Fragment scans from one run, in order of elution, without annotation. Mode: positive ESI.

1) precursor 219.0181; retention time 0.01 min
strong (>30%): 98.9760 116.9864
medium (5-30%): 134.9968 177.0075 177.0343

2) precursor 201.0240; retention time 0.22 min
strong (>30%): 144.9979 187.0086
medium (5-30%): 130.9825 168.9980
weak (<5%): 164.9527

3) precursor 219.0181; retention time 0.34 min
strong (>30%): 98.9760 116.9865 134.9968
medium (5-30%): 177.0076 177.0342
weak (<5%): 159.0235 195.0184

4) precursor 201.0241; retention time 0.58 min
strong (>30%): 144.9978 187.0084
medium (5-30%): 130.9822 140.9526 158.9632 164.9530 168.9980
weak (<5%): 182.9637

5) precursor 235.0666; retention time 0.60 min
strong (>30%): 119.0195 161.0299 179.0406
medium (5-30%): 101.0090 110.0717 132.9586 137.0299 143.0193 150.9692 179.1069 221.0513
weak (<5%): 70.0661

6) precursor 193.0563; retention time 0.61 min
strong (>30%): 119.0195 132.9586 150.9693 161.0299 179.0406
medium (5-30%): 101.0089 133.0349 137.0299 165.0778 174.9694
weak (<5%): 165.1027 175.0457

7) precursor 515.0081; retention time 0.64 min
strong (>30%): 104.9929 186.9958 268.9990

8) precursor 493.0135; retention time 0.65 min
strong (>30%): 104.9929 247.0045
medium (5-30%): 186.9959 329.0077
weak (<5%): 268.9989

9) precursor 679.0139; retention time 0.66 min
strong (>30%): 104.9929 186.9959 268.9990
medium (5-30%): 351.0019 433.0056

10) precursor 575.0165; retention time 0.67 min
strong (>30%): 104.9929 186.9960 247.0045 329.0077
medium (5-30%): 268.9991 411.0111

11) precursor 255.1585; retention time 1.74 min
strong (>30%): 196.1169
medium (5-30%): 195.1134 195.1329 238.1387
weak (<5%): 168.1215

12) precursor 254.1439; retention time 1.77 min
strong (>30%): 195.1133
medium (5-30%): 167.1183 194.1293 237.1351

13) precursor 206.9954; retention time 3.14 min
strong (>30%): 132.9587 150.9692 192.9803
medium (5-30%): 101.0089 119.0195 146.9743 161.0299 164.9850 174.9694 179.0405 190.0769
weak (<5%): 118.0657 137.0300 165.0342

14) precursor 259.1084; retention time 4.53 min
strong (>30%): 84.0451 120.0813 125.0715 153.0662 231.1134 259.1069
medium (5-30%): 70.0661 107.0498 152.0584 186.0920 203.1186

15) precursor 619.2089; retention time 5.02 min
strong (>30%): 317.0817 335.0922 359.0920
medium (5-30%): 244.1290 299.0706 341.1831 377.1025
weak (<5%): 70.0662 84.8757 119.8373 136.1450 297.1967 382.4693 479.9490

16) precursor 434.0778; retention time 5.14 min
strong (>30%): 70.0660 220.9900 268.0146
medium (5-30%): 177.0005 239.0009 286.0251 374.0562
weak (<5%): 86.0972 154.0743 185.0141 217.1103 267.0071

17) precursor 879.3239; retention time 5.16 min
strong (>30%): 317.0811 359.0919
medium (5-30%): 335.0915 377.1020 559.1877

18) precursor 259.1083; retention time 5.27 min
strong (>30%): 70.0660 107.0497 120.0814 125.0714 152.0585 153.0662 231.1133 259.1074
medium (5-30%): 84.0452 84.0815 129.1026 203.1183
weak (<5%): 91.0550 151.0506

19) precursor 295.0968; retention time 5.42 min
strong (>30%): 70.0661 98.9760 247.1082
medium (5-30%): 86.0971 116.9864 219.1135
weak (<5%): 71.0694 107.0495 134.9963 188.0828 214.7752 231.1130 235.1569 236.2303

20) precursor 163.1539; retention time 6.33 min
strong (>30%): 98.9760 116.9865
medium (5-30%): 134.9968
weak (<5%): 56.9657

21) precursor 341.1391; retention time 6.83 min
strong (>30%): 98.9760 116.9864 327.1233
medium (5-30%): 70.0660 84.0815 134.9969 285.1127 309.1118
weak (<5%): 72.0817 86.0972 129.1027 197.1660 281.1176 303.1229

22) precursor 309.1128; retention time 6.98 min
strong (>30%): 70.0659 98.9760 116.9865
medium (5-30%): 120.0812 134.9969 309.1104
weak (<5%): 86.0973 96.9795 116.0712 149.1336 166.9063 197.8199 201.8443 285.1126

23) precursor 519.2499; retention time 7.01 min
strong (>30%): 98.9760 327.1235
medium (5-30%): 70.0660 116.9865 134.9968 285.1128 309.1126 345.1340
weak (<5%): 303.1232

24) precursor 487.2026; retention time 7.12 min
strong (>30%): 70.0660 217.1341
medium (5-30%): 167.0820 340.1333
weak (<5%): 215.0853 243.0804 257.0960

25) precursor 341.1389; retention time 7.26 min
strong (>30%): 98.9760 116.9864 327.1234
medium (5-30%): 70.0660 134.9969 285.1129 303.1232 309.1122
weak (<5%): 72.0815

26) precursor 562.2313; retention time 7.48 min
strong (>30%): 70.0660 229.1553
medium (5-30%): 56.0504 104.0535 185.0926 316.1333 360.1959
weak (<5%): 130.0867 175.1083 203.1033

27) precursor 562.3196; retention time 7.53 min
strong (>30%): 70.0660 229.1553
medium (5-30%): 56.0504 104.0535 130.0867 185.0926 203.1032 360.1961 461.2739 562.3228
weak (<5%): 175.1083 316.1336 415.2696 500.3218

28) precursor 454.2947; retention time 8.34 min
strong (>30%): 70.0660 198.1494 226.1443
medium (5-30%): 116.0711 339.2282
weak (<5%): 86.0971 100.0763 183.1497

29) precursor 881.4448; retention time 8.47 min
strong (>30%): 70.0660 278.1504 560.2762 599.3203
medium (5-30%): 86.0972 181.0977 268.1666 296.1612 367.2348 391.2358 496.2775 542.2654 617.3277 698.3880

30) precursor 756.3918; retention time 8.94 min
strong (>30%): 70.0660 229.1548 556.2744 657.3235 756.3926
medium (5-30%): 86.0971 212.1034 213.1069 230.1588 292.1278 336.1527 441.2548 595.3215 613.2972

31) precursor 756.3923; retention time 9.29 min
strong (>30%): 70.0660 657.3223 756.3918
medium (5-30%): 229.1554 556.2751 595.3223 613.2978
weak (<5%): 86.0972 212.1032 330.7477 342.1496 360.1925 459.2253 712.3633

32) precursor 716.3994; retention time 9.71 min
strong (>30%): 70.0660 278.1505
medium (5-30%): 86.0971 181.0976 183.1496 211.1452 296.1607 349.2246 367.2348 377.2197 391.2350 395.2305 419.2296 599.3203

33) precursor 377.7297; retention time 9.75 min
strong (>30%): 70.0660
medium (5-30%): 72.0816 169.1340 197.1290 263.1398 296.1975
weak (<5%): 86.0970 116.0711 120.0813

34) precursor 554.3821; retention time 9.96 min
strong (>30%): 70.0660 86.0972 229.1553 230.1589
medium (5-30%): 71.0693 87.1005 183.1498 184.1532 211.1448 212.1483 231.1609 325.2323 326.2083 554.3826

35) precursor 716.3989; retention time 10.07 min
strong (>30%): 70.0660 278.1504
medium (5-30%): 86.0971 181.0976 211.1444 268.1660 296.1609 323.2077 349.2241 367.2351 377.2190 391.2349 419.2297 599.3205

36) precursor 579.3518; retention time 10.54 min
strong (>30%): 70.0660
medium (5-30%): 86.0972 195.1498 222.1606 229.1552 250.1557 288.1195 347.2084 439.2560
weak (<5%): 72.0816 125.1078 136.0761 183.1496 223.1445

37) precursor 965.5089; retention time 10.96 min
strong (>30%): 70.0660 217.1337 227.1032 228.1066 326.1715 795.4028
medium (5-30%): 71.0693 120.0813 199.1085 245.1289 327.1755 550.2786 551.2811 965.5079

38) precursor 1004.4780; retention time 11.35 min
strong (>30%): 960.4521
medium (5-30%): 70.0660 792.3996 1004.4785
weak (<5%): 183.1502 229.1551 474.2033 746.3909 960.2961

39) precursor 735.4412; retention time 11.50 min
strong (>30%): 70.0660 183.1498 229.1552
medium (5-30%): 86.0973 209.1291 211.1446 217.1337 230.1140 237.1239 297.1556 439.2917
weak (<5%): 84.0449 360.1910 507.2951

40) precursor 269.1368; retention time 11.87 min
strong (>30%): 269.1367
medium (5-30%): 104.9929 183.1000 223.0871 251.0818
weak (<5%): 64.0171 69.1014 109.0265 124.9061 127.0370 223.9003 227.0824 246.0350 255.0764

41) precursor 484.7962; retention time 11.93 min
strong (>30%): 70.0660
medium (5-30%): 71.0693 72.0816 169.1340 197.1291 263.1396 264.1435 296.1972 360.1926 361.1955 395.2657
weak (<5%): 86.0971 170.1372 396.2692

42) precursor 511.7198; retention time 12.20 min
strong (>30%): 70.0660 109.0766 229.1552 475.7270 511.7195
medium (5-30%): 201.1390 229.1342 257.1289 310.1503 391.6822 394.1949 394.6983 430.1895 476.2298

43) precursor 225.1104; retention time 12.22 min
strong (>30%): 207.0558
medium (5-30%): 179.0608 225.1107

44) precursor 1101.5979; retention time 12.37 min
strong (>30%): 1101.5968
medium (5-30%): 601.3329 988.5117 1084.5507
weak (<5%): 192.1707 221.1410 290.7386 327.0462 459.4296 623.4589 696.8823 738.7192 867.9375 944.4865

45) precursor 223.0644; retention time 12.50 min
strong (>30%): 98.9760 116.9865 223.0643
medium (5-30%): 134.9968 177.0077 195.0183 207.0326 209.0119
weak (<5%): 57.0708 73.0476 91.0581 149.0963

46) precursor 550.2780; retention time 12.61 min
strong (>30%): 70.0660 230.1140
medium (5-30%): 133.0611 155.0819 183.1498 213.0878 337.2241 359.1608 365.2198

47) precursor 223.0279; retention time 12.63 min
strong (>30%): 73.0475 91.0580 207.0323 209.0121
medium (5-30%): 75.0266 98.9759 116.9864 133.0121 134.9968 176.9845 177.0077 190.9973 191.0000
weak (<5%): 192.9801

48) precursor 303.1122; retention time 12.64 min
strong (>30%): 98.9760 144.0448
medium (5-30%): 116.9865 134.9969 179.1071 217.1116 259.1226
weak (<5%): 257.1286

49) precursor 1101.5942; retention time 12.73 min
strong (>30%): 1101.5972
medium (5-30%): 155.0817 183.1500 337.2238 557.3079 601.3359 797.4174 841.4432 944.4864 988.5135 1057.5670 1084.5548
weak (<5%): 580.3112 1056.5613

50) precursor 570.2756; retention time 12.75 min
strong (>30%): 70.0660 548.2630 548.7651 570.2767
medium (5-30%): 86.0971
weak (<5%): 72.0816 100.0761 118.9093 194.2169 271.8873 464.2310 561.2761

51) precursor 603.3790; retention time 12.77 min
strong (>30%): 98.9760 116.9864 227.0959 245.1066 287.1171 305.1277
medium (5-30%): 70.0659 134.9968 185.0849 203.0957 209.0849 313.2052 373.2273 433.2491

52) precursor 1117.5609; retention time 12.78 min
strong (>30%): 1073.5350
medium (5-30%): 746.3921 1117.5703
weak (<5%): 120.0814 179.2155 179.7868 335.2521 438.1593 679.8959 754.0839 905.4868 914.4459 1047.4304 1074.5371

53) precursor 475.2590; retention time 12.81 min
strong (>30%): 98.9760 116.9865 203.0961 227.0961 245.1067 287.1171 305.1278
medium (5-30%): 56.9657 134.9968 185.0854 263.1172 269.1068 313.2050 373.2270

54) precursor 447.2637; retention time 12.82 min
strong (>30%): 98.9760 116.9864 203.0960 227.0961 245.1067 287.1172 305.1278
medium (5-30%): 56.9657 134.9969 185.0852 221.1069 263.1174 269.1064 313.2057

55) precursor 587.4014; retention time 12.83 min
strong (>30%): 119.0195 271.1396 289.1502
medium (5-30%): 70.0661 101.0089 137.0300 253.1287
weak (<5%): 205.1294 229.1285 436.4310

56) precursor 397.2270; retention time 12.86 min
strong (>30%): 227.0960 245.1066
medium (5-30%): 56.9657 70.0659 209.0848 233.1131 379.2157 397.2260

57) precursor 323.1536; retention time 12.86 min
strong (>30%): 171.0332 227.0960 245.1066
medium (5-30%): 56.9657 102.9688 120.9793 153.0226 189.0439 231.0887 249.0992 291.1101 309.1198 323.1526
weak (<5%): 209.0849

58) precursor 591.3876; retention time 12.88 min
strong (>30%): 70.0660 229.1552 250.1555
medium (5-30%): 86.0971 222.1604

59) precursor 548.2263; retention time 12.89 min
strong (>30%): 307.0832 374.1621
medium (5-30%): 70.0660 86.0973 261.0776 279.0882 306.0991 402.1579 473.2775
weak (<5%): 72.0815 120.0812 147.0767 275.1140 356.1507

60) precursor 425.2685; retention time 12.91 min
strong (>30%): 211.1310 425.2692
medium (5-30%): 70.0660 237.1271 255.1378 407.2578
weak (<5%): 64.0448 78.0363 181.9693 194.9439 225.2253 270.1607 280.7679 281.3391

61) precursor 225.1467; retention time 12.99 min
strong (>30%): 207.0558 225.1475
medium (5-30%): 138.8402 179.0610
weak (<5%): 57.0707 100.9722 105.0340 113.0663 134.1137 138.9719 164.9498 166.1865 197.0713 209.0298

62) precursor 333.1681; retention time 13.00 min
strong (>30%): 333.1679
medium (5-30%): 98.9760 116.9864 301.1324 319.1444
weak (<5%): 70.0659 173.0348 191.8550 227.0974 245.1067 259.1223 287.1166 305.0927 310.8062

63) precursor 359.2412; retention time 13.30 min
strong (>30%): 240.2328 359.2411
medium (5-30%): 128.0190
weak (<5%): 58.9085 58.9211 81.0439 133.8732 189.0491 290.1046 321.7042

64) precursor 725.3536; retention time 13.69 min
strong (>30%): 204.0182 382.1546 400.1656 529.2087
medium (5-30%): 70.0660 140.0021 186.0078 222.0293 229.1552 315.0522 320.1534 338.1646 511.1970 725.3578

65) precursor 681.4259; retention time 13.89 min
strong (>30%): 98.9760 211.1011 229.1115 253.1117 313.1328
medium (5-30%): 116.9864 134.9969 271.1221 289.1328 331.1433 347.2261 467.2672
weak (<5%): 193.0906 295.1226

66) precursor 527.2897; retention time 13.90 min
strong (>30%): 98.9760 211.1011 253.1116 313.1330
medium (5-30%): 116.9865 134.9969 193.0903 229.1117 235.1011 271.1225 289.1332 331.1434 347.2270 407.2479

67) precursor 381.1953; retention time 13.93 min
strong (>30%): 185.0490 203.0598 253.1121 271.1224 289.1327
medium (5-30%): 56.9657 104.0188 203.2044 211.1011 237.7316 243.1279 245.1432 321.1735 381.1940

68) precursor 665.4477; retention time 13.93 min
strong (>30%): 119.0195 237.1342 297.1553 315.1660
medium (5-30%): 101.0089 137.0299 189.0251 255.1446 279.1450 349.2585 367.2693 645.2399
weak (<5%): 534.7921 625.8521

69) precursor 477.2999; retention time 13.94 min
strong (>30%): 237.1468 477.3011
medium (5-30%): 459.2899
weak (<5%): 50.9440 71.0058 83.9733 136.1797 280.1564 281.1535 282.3142 290.3016

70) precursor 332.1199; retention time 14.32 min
strong (>30%): 58.0660 91.0549 98.9759 240.2694 300.1653
medium (5-30%): 116.9864 134.9969 152.0185 188.0474 244.1103
weak (<5%): 124.0527 136.1117 163.2075 195.0461

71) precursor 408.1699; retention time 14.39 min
strong (>30%): 140.0023 186.0078 204.0186 222.0291 253.1480 408.1711
medium (5-30%): 158.0129 167.9974 346.1695
weak (<5%): 69.8786 125.1150 160.0285 202.8295 315.2232

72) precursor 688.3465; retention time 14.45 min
strong (>30%): 70.0660 116.0711 183.1497 211.1446 268.0725 335.1506 363.1457
medium (5-30%): 326.2080 460.1993
weak (<5%): 85.0692 96.9424 120.0388 261.1478 502.9806

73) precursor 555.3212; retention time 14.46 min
strong (>30%): 98.9760 116.9864 225.1167 267.1273 285.1375 327.1483 345.1591
medium (5-30%): 134.9970 205.0024 243.1274 258.0077 303.1488 309.1238 375.2594

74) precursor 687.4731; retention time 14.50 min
strong (>30%): 98.9760 116.9865 231.1273 255.1275 273.1380 315.1485 333.1594
medium (5-30%): 134.9968 213.1167 237.1165 297.1378
weak (<5%): 249.1378 291.1478 369.2685

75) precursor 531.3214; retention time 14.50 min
strong (>30%): 98.9759 255.1273 273.1379 315.1483 333.1589
medium (5-30%): 56.9656 116.9865 134.9968 213.1167 231.1274 237.1167 297.1374
weak (<5%): 531.3269

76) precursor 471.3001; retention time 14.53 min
strong (>30%): 98.9760 116.9865 213.1165 231.1275 255.1273 273.1379 315.1489
medium (5-30%): 56.9657 134.9969 291.1501 297.1381 333.1599 412.9227 423.3584

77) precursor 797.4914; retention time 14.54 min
strong (>30%): 255.1273 401.1672 419.1785 581.3196 599.3287
medium (5-30%): 67.0909 119.0311 172.1850 245.0666 273.1380 310.9626 334.8662 383.1577 446.3049

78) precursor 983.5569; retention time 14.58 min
strong (>30%): 360.1923 606.3616 624.3717
medium (5-30%): 70.0659 161.0063 169.1342 197.1288 233.9130 263.1389 296.1972 507.2920 826.5737 851.9715 905.5725

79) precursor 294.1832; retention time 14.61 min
strong (>30%): 261.1492 276.1727 294.1833
medium (5-30%): 205.0864
weak (<5%): 219.1021 233.1181

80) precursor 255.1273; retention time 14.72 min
strong (>30%): 56.9657 61.0406 69.0708 241.1116
medium (5-30%): 55.0552 57.0708 83.0863
weak (<5%): 71.0863 97.1018 195.1062 197.8291 223.0638 223.0994 246.0786

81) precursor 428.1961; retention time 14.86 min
strong (>30%): 306.1751 324.1852
medium (5-30%): 76.9570 86.0806 117.1063 131.0334 149.9583 282.1784 342.1965 368.1754

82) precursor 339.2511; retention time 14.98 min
strong (>30%): 339.2514
medium (5-30%): 142.9391
weak (<5%): 76.9441 86.8741 101.1304 103.9569 134.9385 159.1489 236.8378

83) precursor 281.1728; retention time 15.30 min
strong (>30%): 281.1736
medium (5-30%): 69.0707 95.9110 107.0861 109.1016 112.0507 131.0147 131.0353 139.8829 178.8653 189.1170 255.1049 267.1447 273.8584

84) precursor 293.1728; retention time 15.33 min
strong (>30%): 293.1730
medium (5-30%): 123.0244 149.0243
weak (<5%): 123.0423 125.0617 145.0868

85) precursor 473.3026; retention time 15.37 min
strong (>30%): 206.0464 268.2641 473.3035
medium (5-30%): 335.3040
weak (<5%): 159.1917 308.1854

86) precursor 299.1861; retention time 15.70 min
strong (>30%): 153.0401 167.0195 169.0351 185.0301 235.1186
medium (5-30%): 135.0295 151.0245 171.0144 217.1078 233.1027 251.1134 299.1859
weak (<5%): 153.0038

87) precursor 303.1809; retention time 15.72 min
strong (>30%): 153.0038 171.0144 237.0979 303.1813
medium (5-30%): 137.0088 155.0194 169.0349 185.0305 219.0872 221.1029 237.1344 238.0998 285.1703
weak (<5%): 167.0196

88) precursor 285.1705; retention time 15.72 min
strong (>30%): 153.0038 171.0144 237.0979
medium (5-30%): 137.0088 155.0194 219.0872 221.1030

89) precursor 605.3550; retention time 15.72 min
strong (>30%): 303.1815
medium (5-30%): 153.0036 171.0144 219.0872 221.1029 237.0978
weak (<5%): 58.9355 264.1682 285.1702 405.1392 461.2982

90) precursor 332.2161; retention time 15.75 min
strong (>30%): 58.0661 91.0550 240.2691 318.1992
medium (5-30%): 235.1184 236.1206 300.1889
weak (<5%): 169.0349 185.0300 186.0287

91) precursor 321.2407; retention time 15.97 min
strong (>30%): 321.2414
medium (5-30%): 153.0406 169.0353 185.0304 237.1340
weak (<5%): 61.9846 77.1046 91.9855 105.0503 167.0200 188.9960 193.7664 200.0622 297.2352

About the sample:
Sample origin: Pseudomonas donghuensis
Instrument: Q Exactive
Preparation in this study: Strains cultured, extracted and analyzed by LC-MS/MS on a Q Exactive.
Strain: HYS
Study: Tiny Earth JGI strains Batch 1
Keywords: Tiny Earth, JGI, Antibiotic Discovery
MassIVE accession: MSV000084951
